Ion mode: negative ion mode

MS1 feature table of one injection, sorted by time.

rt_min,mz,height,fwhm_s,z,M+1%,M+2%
19.15,172.867,6.1e0,6,-,-,-
19.15,115.921,3.0e0,3,-,-,-
19.19,150.915,5.1e0,7,-,-,-
19.19,164.893,5.1e0,3,-,-,-
19.20,145.934,9.1e0,5,-,-,-
19.20,101.941,6.1e0,3,-,-,-
19.20,469.757,5.1e0,4,-,-,-
19.20,379.785,7.1e0,5,-,-,-
19.21,379.777,4.1e0,5,-,-,-
19.21,132.868,4.1e0,6,-,-,-
19.22,206.974,1.9e1,5,-,-,-
19.22,156.895,7.1e0,6,-,-,-
19.22,105.935,5.1e0,7,-,-,-
19.23,162.985,1.5e1,5,-,-,-
19.24,116.930,1.6e1,4,-,-,-
19.25,190.927,1.9e1,10,-,-,-
19.25,178.850,6.1e0,4,-,-,-
19.25,206.922,3.0e0,4,-,-,-
19.25,173.874,1.7e1,6,-,-,-
19.25,142.949,3.0e0,5,-,-,-
19.26,159.901,8.1e0,3,-,-,-
19.27,161.892,5.1e0,3,-,-,-
19.28,134.988,1.7e1,8,-,-,-
19.28,158.897,7.1e0,5,-,-,-
19.30,162.980,1.7e1,4,-,-,-
19.31,138.013,2.0e0,5,-,-,-
19.32,150.916,6.1e0,4,-,-,-
19.32,186.877,6.1e0,4,-,-,-
19.32,174.956,4.3e0,4,-,-,-
19.32,275.024,3.0e0,5,-,-,-
19.33,161.898,4.1e0,3,-,-,-
19.33,129.877,4.1e0,4,-,-,-
19.34,173.868,1.3e1,8,-,-,-
19.34,178.978,1.2e1,9,-,-,-
19.35,217.863,1.5e1,6,-,-,-
19.35,628.701,3.0e0,2,-,-,-
19.36,152.895,8.3e0,5,-,-,-
19.36,128.935,5.1e0,5,-,-,-
19.37,103.924,1.3e1,3,-,-,-
19.37,159.893,9.1e0,4,-,-,-
19.37,103.947,3.0e0,7,-,-,-
19.38,116.928,1.7e1,4,-,-,-
19.39,180.902,6.1e0,4,-,-,-
19.39,117.933,5.1e0,4,-,-,-
19.40,162.891,1.5e1,4,-,-,-
19.40,145.932,1.0e1,9,-,-,-
19.42,352.858,7.4e0,4,-,-,-
19.42,128.929,3.4e0,4,-,-,-
19.44,183.015,1.9e1,4,-,-,-
19.44,217.865,1.0e1,4,-,-,-
19.45,159.898,1.2e1,6,-,-,-
